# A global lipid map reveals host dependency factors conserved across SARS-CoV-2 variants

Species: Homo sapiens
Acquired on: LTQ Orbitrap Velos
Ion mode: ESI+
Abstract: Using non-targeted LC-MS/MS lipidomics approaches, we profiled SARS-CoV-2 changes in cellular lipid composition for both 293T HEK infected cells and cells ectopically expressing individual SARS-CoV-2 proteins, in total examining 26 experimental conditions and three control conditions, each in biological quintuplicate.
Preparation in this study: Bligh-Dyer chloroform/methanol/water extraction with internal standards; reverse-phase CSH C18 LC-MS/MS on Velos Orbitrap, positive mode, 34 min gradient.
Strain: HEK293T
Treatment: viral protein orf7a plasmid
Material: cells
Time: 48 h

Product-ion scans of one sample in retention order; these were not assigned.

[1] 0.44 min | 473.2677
> 70 %: 455.1300 | 30–70 %: 413.3500, 399.2791, 391.1885, 370.9759 | 10–30 %: 441.4952, 415.3928, 402.1471, 397.4405, 388.1154, 385.2789, 354.2754, 267.2059, 213.2410, 118.0636 | ≤ 10 %: 404.9503, 401.1892, 391.8581

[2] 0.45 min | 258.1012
> 70 %: 258.0976 | ≤ 10 %: 197.0225, 188.9749, 171.8398, 161.9978, 156.8462, 126.8885, 123.8747, 108.9938, 105.8682

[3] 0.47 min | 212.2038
> 70 %: 140.0607 | 30–70 %: 194.1897, 150.1555, 136.1579 | ≤ 10 %: 99.1121

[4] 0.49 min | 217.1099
> 70 %: 199.0735, 155.1143 | 30–70 %: 173.1274 | 10–30 %: 200.1310, 189.2194, 129.9386 | ≤ 10 %: 161.0925, 159.1847, 105.1455

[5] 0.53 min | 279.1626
> 70 %: 232.9869, 106.0957, 92.9388

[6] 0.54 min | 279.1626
> 70 %: 205.0155 | 30–70 %: 149.0912 | 10–30 %: 261.0956, 237.1835, 223.0840, 221.1398, 193.1544, 167.0836, 151.0810 | ≤ 10 %: 262.1348, 219.0634, 178.9886, 157.0133, 147.0227, 135.1523, 87.0867, 57.0421

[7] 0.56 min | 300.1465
> 70 %: 283.3009, 282.3483 | 30–70 %: 269.3375 | 10–30 %: 204.0121, 169.1791, 127.1580, 110.0929 | ≤ 10 %: 273.2964, 264.2360, 240.0880, 225.2698, 214.8686, 199.1591, 195.9695, 161.0999, 144.1699, 109.1158, 106.1230

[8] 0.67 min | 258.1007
> 70 %: 258.0975 | ≤ 10 %: 209.0953, 196.2114, 190.0728, 184.2305, 175.1707, 142.9966

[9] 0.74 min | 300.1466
> 70 %: 283.2303, 282.2442 | 30–70 %: 268.2427 | 10–30 %: 269.2831, 243.2253, 199.1627 | ≤ 10 %: 281.3005, 264.2721, 240.1733, 239.1801, 211.0544, 183.9956, 128.8575

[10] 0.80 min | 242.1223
> 70 %: 225.2046 | 10–30 %: 224.2811, 142.0645 | ≤ 10 %: 213.1209, 210.2268, 207.1112, 122.9649

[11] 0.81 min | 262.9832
> 70 %: 245.2406, 202.9570 | 30–70 %: 166.2094, 165.1021 | 10–30 %: 151.0692, 135.1467, 134.0706, 119.0230 | ≤ 10 %: 227.0920, 136.1200

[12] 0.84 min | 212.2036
> 70 %: 180.2076, 136.1345 | 30–70 %: 141.1797, 126.1455 | 10–30 %: 194.1502, 179.1729, 107.0842 | ≤ 10 %: 109.0631

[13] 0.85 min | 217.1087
> 70 %: 199.1385, 155.0664 | 30–70 %: 173.0787 | 10–30 %: 158.1120, 129.1244, 111.0589 | ≤ 10 %: 175.1624, 128.1597

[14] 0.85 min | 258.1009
> 70 %: 258.0978 | ≤ 10 %: 218.2642, 196.9351, 186.0011, 146.9836, 99.9900, 92.9818

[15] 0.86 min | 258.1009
> 70 %: 240.1133 | 30–70 %: 241.1226 | 10–30 %: 238.9917, 200.2416, 186.0904, 106.1459 | ≤ 10 %: 146.0515, 126.0479, 93.0486, 70.9132

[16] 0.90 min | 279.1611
> 70 %: 205.1708 | 30–70 %: 261.2587 | 10–30 %: 237.1962, 236.1709, 221.0899, 189.2227, 167.1793, 149.1460 | ≤ 10 %: 268.0054, 251.1605, 196.8777, 181.2353, 179.1987, 161.0957

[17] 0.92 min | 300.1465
> 70 %: 283.2079, 282.1583 | 30–70 %: 225.2043 | 10–30 %: 272.3016, 139.1075, 117.0620, 112.0817 | ≤ 10 %: 226.1482

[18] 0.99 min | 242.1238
> 70 %: 207.0821 | 30–70 %: 214.2025, 144.1569 | 10–30 %: 223.2214, 186.0389 | ≤ 10 %: 121.0319

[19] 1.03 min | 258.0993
> 70 %: 258.0972 | ≤ 10 %: 238.0624, 237.8899, 215.8460, 194.8530, 179.9644, 149.1831, 148.1595

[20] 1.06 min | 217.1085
> 70 %: 199.0834, 173.1236, 155.0936 | ≤ 10 %: 145.0860, 143.0999, 141.9995, 129.0143, 125.0287, 111.1525

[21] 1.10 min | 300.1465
> 70 %: 283.2455 | 30–70 %: 282.2765, 268.2678 | 10–30 %: 200.1687 | ≤ 10 %: 281.2567, 270.1931, 269.0567, 243.2970, 239.0558, 214.1711, 198.0950, 196.0292, 169.9987, 142.1508, 123.1169, 121.0331

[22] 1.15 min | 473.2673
> 70 %: 428.9895 | 30–70 %: 405.0225, 391.1424, 388.0927, 385.2077, 384.3988, 329.3127, 285.1730, 246.1646, 241.0114, 205.0283 | 10–30 %: 387.1100, 349.0042, 335.1349, 137.0986 | ≤ 10 %: 293.0716, 207.2652, 191.1826

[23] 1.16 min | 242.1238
> 70 %: 225.2166 | 30–70 %: 182.2315, 156.9733 | 10–30 %: 223.2770, 201.0136, 181.2319, 142.1815, 113.1128

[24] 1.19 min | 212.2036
> 70 %: 86.1112 | 30–70 %: 194.2445, 139.8739, 126.1096 | 10–30 %: 179.2128, 152.1229, 150.1284, 109.1249 | ≤ 10 %: 180.2231, 170.9415, 133.0640, 127.1658

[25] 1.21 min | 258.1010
> 70 %: 258.0973 | ≤ 10 %: 211.0755, 157.9685, 114.9410, 97.0231

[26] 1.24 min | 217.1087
> 70 %: 199.1915, 173.1703, 155.1157 | 10–30 %: 175.8815, 158.0916, 147.1718 | ≤ 10 %: 143.1066, 128.0448, 111.1136

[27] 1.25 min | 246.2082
> 70 %: 138.1666 | 30–70 %: 231.2814, 105.0399 | 10–30 %: 188.2078

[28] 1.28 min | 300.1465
> 70 %: 283.2646 | 30–70 %: 282.3269 | 10–30 %: 269.2029, 264.2218, 255.2318, 238.1870, 199.1326, 179.1390 | ≤ 10 %: 281.0797, 273.3406, 254.0414, 184.9720, 138.0209, 117.1103, 105.9997, 97.0537, 89.0956

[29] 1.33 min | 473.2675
> 70 %: 455.1966 | 30–70 %: 415.2070, 391.0178, 373.3044, 355.0578, 340.2969, 333.1284 | 10–30 %: 437.4275, 413.0971, 402.9516, 401.3742, 388.0278, 375.0995, 371.2908, 353.1081, 320.9067, 269.1076 | ≤ 10 %: 357.2555

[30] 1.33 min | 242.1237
> 70 %: 242.1220 | ≤ 10 %: 214.0913, 207.1381, 176.8715, 133.0298, 132.9396, 132.9304, 117.0542, 98.0300

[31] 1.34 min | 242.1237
> 70 %: 225.1519, 224.2083 | 10–30 %: 207.1257, 142.0478 | ≤ 10 %: 214.2224, 206.2472, 166.0155, 157.1907

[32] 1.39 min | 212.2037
> 70 %: 195.1963, 152.1012, 72.0501 | 10–30 %: 194.2397, 150.1754 | ≤ 10 %: 141.1480, 139.1466, 135.0335, 59.0147

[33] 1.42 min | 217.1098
> 70 %: 199.1790, 155.1089 | 10–30 %: 111.1026 | ≤ 10 %: 175.1526, 143.1630, 129.1074, 89.1137

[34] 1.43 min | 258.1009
> 70 %: 258.0975 | ≤ 10 %: 224.9572, 188.1200, 186.0605, 143.9105, 101.9741

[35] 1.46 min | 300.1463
> 70 %: 283.2293, 282.2651 | 30–70 %: 268.1967 | 10–30 %: 150.9952, 120.1254 | ≤ 10 %: 281.2848, 272.1975, 269.1358, 240.1614, 230.0478, 215.0248, 213.0221, 199.1783, 197.0865, 99.0213, 95.0247, 76.0255

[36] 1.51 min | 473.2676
> 70 %: 415.9328, 415.1320 | 30–70 %: 455.1634, 412.8758, 400.1787, 395.2883, 391.0054, 388.9268, 384.2796, 371.3037, 357.0648, 269.2834, 267.0807 | 10–30 %: 405.1780, 391.9343, 381.3783, 181.1148, 175.1606

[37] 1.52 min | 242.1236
> 70 %: 182.1506 | 30–70 %: 146.0911 | 10–30 %: 156.1549, 142.1817, 114.1419 | ≤ 10 %: 130.1160

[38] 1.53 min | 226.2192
> 70 %: 208.1561, 194.1888, 167.1922 | 30–70 %: 193.2413, 191.2456, 166.1833, 145.0829, 140.1185, 84.0818 | 10–30 %: 136.1790, 126.0141, 113.0934 | ≤ 10 %: 129.0432

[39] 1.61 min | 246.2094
> 70 %: 172.0898 | 30–70 %: 138.1010 | 10–30 %: 189.1713 | ≤ 10 %: 105.0496

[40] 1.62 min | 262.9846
> 70 %: 105.0302 | 30–70 %: 217.1295 | 10–30 %: 222.0763, 205.0320, 203.0742, 132.0977, 128.9698, 121.1462, 88.0100 | ≤ 10 %: 175.2055, 163.1211, 147.0786

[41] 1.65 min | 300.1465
> 70 %: 283.2106 | 10–30 %: 282.2390 | ≤ 10 %: 281.2110, 266.2723, 241.0517, 177.1584, 104.8823, 87.9634

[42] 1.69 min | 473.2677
> 70 %: 455.2957, 429.0381, 372.7094 | 30–70 %: 425.3556, 417.3012, 415.0757, 404.8548, 401.0947, 390.9532, 387.9562, 385.3381, 377.3656, 332.8074, 316.1841, 251.0843 | 10–30 %: 397.3907, 351.2843, 271.0282

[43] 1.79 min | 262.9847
> 70 %: 245.2690, 105.0663 | 30–70 %: 187.2378, 181.0177 | 10–30 %: 227.2119, 221.9532, 135.0941, 109.1467

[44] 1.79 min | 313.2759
> 70 %: 257.3185 | 30–70 %: 295.3550, 239.2802, 205.1612 | 10–30 %: 281.2332, 277.1458, 271.2630, 240.2219, 213.1326, 155.0637, 149.1232, 139.1541, 123.0388, 110.9271, 91.1246, 69.0565 | ≤ 10 %: 169.1902, 157.1270

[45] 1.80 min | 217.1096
> 70 %: 199.1805, 173.1049, 155.0834 | 30–70 %: 125.1315 | 10–30 %: 110.9209 | ≤ 10 %: 189.1505, 158.1760, 143.1633, 130.1019

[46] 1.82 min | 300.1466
> 70 %: 283.2206 | 30–70 %: 281.7230, 269.3284, 225.2113 | 10–30 %: 241.0100, 148.1726, 129.1205, 100.1051 | ≤ 10 %: 233.0744, 226.2381, 207.2613, 203.1768, 196.8075, 105.9928

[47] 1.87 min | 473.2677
> 70 %: 455.1749, 413.0202 | 30–70 %: 458.8069, 456.3201, 453.0003, 414.5095, 390.8290, 388.8242, 379.2305, 332.1520, 327.2465, 253.2442, 201.1374, 181.1459 | 10–30 %: 447.0832, 443.2568, 392.1480, 389.9980

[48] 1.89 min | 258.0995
> 70 %: 258.0976 | ≤ 10 %: 252.8682, 251.7567, 184.8599, 162.9999, 97.9931

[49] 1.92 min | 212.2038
> 70 %: 195.1194, 86.1156 | 10–30 %: 194.1159, 180.2014 | ≤ 10 %: 58.0677

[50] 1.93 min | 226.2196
> 70 %: 180.2018 | 30–70 %: 209.2229, 208.1727, 192.2163, 166.1648, 163.0657 | 10–30 %: 193.2323, 183.2289, 129.1709, 100.1096, 99.1355

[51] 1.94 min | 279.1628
> 70 %: 205.0335 | 30–70 %: 149.0482 | 10–30 %: 260.9623, 128.9689 | ≤ 10 %: 233.2945, 221.0010, 219.1068, 209.1989, 207.2394, 197.0088, 195.1796, 179.1210, 111.1513, 87.0782, 81.0228

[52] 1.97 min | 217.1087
> 70 %: 199.1250, 173.1049 | 10–30 %: 158.0565, 129.0545 | ≤ 10 %: 185.2358, 175.9618, 111.1006

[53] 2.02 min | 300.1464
> 70 %: 268.3017 | 30–70 %: 283.1244 | 10–30 %: 282.2902, 269.2999, 225.1119, 173.1209 | ≤ 10 %: 273.3210, 239.2336, 166.2083, 151.0125, 130.1674, 99.1050, 83.0875

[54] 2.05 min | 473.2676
> 70 %: 456.1977, 455.4050, 445.4940, 438.1751, 437.1039, 353.3686 | 30–70 %: 413.3309, 396.7537, 393.1012, 388.1025, 387.1893, 367.2787 | 10–30 %: 429.0491, 415.4926, 391.1977, 320.9748, 238.9906, 193.1307

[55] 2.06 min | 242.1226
> 70 %: 224.2352 | 30–70 %: 225.2271 | 10–30 %: 207.1967 | ≤ 10 %: 214.1898, 197.1054, 182.0772, 130.0625, 72.0942

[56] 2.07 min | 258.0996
> 70 %: 258.0977 | ≤ 10 %: 228.0967, 203.7733, 194.1939, 192.9664, 143.0714, 131.8995, 118.8806

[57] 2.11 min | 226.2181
> 70 %: 209.2323, 150.1450 | 30–70 %: 167.1401, 166.0875 | 10–30 %: 194.2065, 190.1986, 138.1611, 122.9173, 100.0099 | ≤ 10 %: 182.1750, 151.1812, 97.0034

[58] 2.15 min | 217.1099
> 70 %: 173.1235, 155.0606 | 30–70 %: 199.0768 | 10–30 %: 111.0854 | ≤ 10 %: 199.8452, 192.9078, 172.2119, 171.2224, 158.1336, 147.1416, 143.1322, 130.0321, 124.9865, 119.1622

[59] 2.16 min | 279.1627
> 70 %: 204.9735 | 30–70 %: 261.2810 | 10–30 %: 236.1115, 167.1103, 149.1833 | ≤ 10 %: 262.1022, 218.9961, 208.2354, 197.1760, 163.1496, 125.1022, 122.9500, 122.0772

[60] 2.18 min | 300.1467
> 70 %: 283.2654, 282.3546 | 10–30 %: 254.1825, 241.1766, 226.2094, 151.1927 | ≤ 10 %: 281.1727, 232.1834, 224.1927, 218.7686, 211.1074, 195.1695, 194.1902, 171.9412, 166.1644

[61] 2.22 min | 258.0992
> 70 %: 258.0978 | ≤ 10 %: 217.8383, 186.1925

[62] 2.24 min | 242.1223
> 70 %: 225.1216, 224.2633 | 30–70 %: 207.0912 | ≤ 10 %: 212.1667, 209.2158, 88.0969

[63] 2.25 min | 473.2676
> 70 %: 455.3468 | 30–70 %: 456.2942 | 10–30 %: 462.4267, 461.1896, 438.1965, 429.3102, 416.2415, 415.1247, 403.2871, 373.3779, 357.1789, 356.1811, 342.3635, 261.2139, 217.1359 | ≤ 10 %: 464.5397, 413.9261, 267.0869

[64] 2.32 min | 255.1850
> 70 %: 237.1555 | 10–30 %: 227.0736, 213.2173, 199.0852, 195.1731, 181.1488, 177.0592, 153.1661 | ≤ 10 %: 220.1724, 219.2373, 211.1708, 209.0442, 184.1288, 155.0273, 150.0202, 141.1529, 115.0238, 112.9981

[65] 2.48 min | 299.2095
> 70 %: 198.0999 | 10–30 %: 282.3529, 281.2397, 267.0348, 155.1314 | ≤ 10 %: 270.9575, 256.1602, 246.1209, 243.0465, 241.1845, 239.2154, 210.1556, 199.1249, 184.1282, 181.0513, 153.1379, 136.1019, 100.1359

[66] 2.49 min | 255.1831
> 70 %: 155.1619 | 30–70 %: 237.2855, 213.1753, 187.1215 | 10–30 %: 223.2137, 219.2549, 209.2223, 181.1658, 173.0126 | ≤ 10 %: 238.0388, 227.2589, 221.2799, 197.0820, 170.1778, 169.1552, 156.9919, 150.1114, 113.0747

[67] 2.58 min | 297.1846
> 70 %: 279.1734 | 10–30 %: 280.0402, 133.0937, 117.0279, 111.1387 | ≤ 10 %: 280.9753, 269.3293, 261.2209, 255.2222, 239.2027, 236.9862, 222.2497, 219.1804, 210.9503, 209.0016, 137.1239, 136.0381, 129.1409

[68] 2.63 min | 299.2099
> 70 %: 198.1028 | 10–30 %: 256.0732, 155.0503 | ≤ 10 %: 281.2641, 268.3128, 267.2356, 225.2313, 224.2153, 210.0066, 184.1160

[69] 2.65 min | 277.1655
> 70 %: 245.2640, 203.0790 | 30–70 %: 235.2724, 231.1642, 219.2619, 133.1240 | 10–30 %: 248.1490, 221.2783, 216.2244, 209.1711, 189.1106, 161.1322, 151.0388, 149.1918, 145.0910, 107.1452 | ≤ 10 %: 178.1884

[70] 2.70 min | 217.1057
> 70 %: 173.1010, 155.0392 | 30–70 %: 199.0992 | 10–30 %: 200.1342, 186.1679, 185.1163, 129.0265, 112.1311, 110.9861 | ≤ 10 %: 189.1840, 147.1488, 125.1584

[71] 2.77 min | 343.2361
> 70 %: 282.2335, 201.1448 | 10–30 %: 199.2562 | ≤ 10 %: 325.1571, 315.3183, 283.3543, 116.0740

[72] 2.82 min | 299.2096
> 70 %: 198.0935 | 10–30 %: 281.2971, 267.3203 | ≤ 10 %: 282.2833, 256.1837, 255.1776, 242.1204, 239.1657, 229.1811, 228.1910, 225.2179, 210.2446, 199.1096, 130.0922

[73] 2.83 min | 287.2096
> 70 %: 255.1591 | 10–30 %: 270.1055, 241.1125, 231.0719, 227.0875, 177.0511, 155.1832, 139.1489 | ≤ 10 %: 217.1464, 201.1400, 157.0921, 142.0929, 74.0857

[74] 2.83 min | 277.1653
> 70 %: 259.2825 | 30–70 %: 245.1738, 231.2837, 203.2523 | 10–30 %: 241.2555, 229.2046, 147.1123, 137.1069, 125.1216, 123.1611, 113.0358, 111.9643, 111.1068, 109.0927 | ≤ 10 %: 263.0120, 233.0854, 209.1559, 181.1979
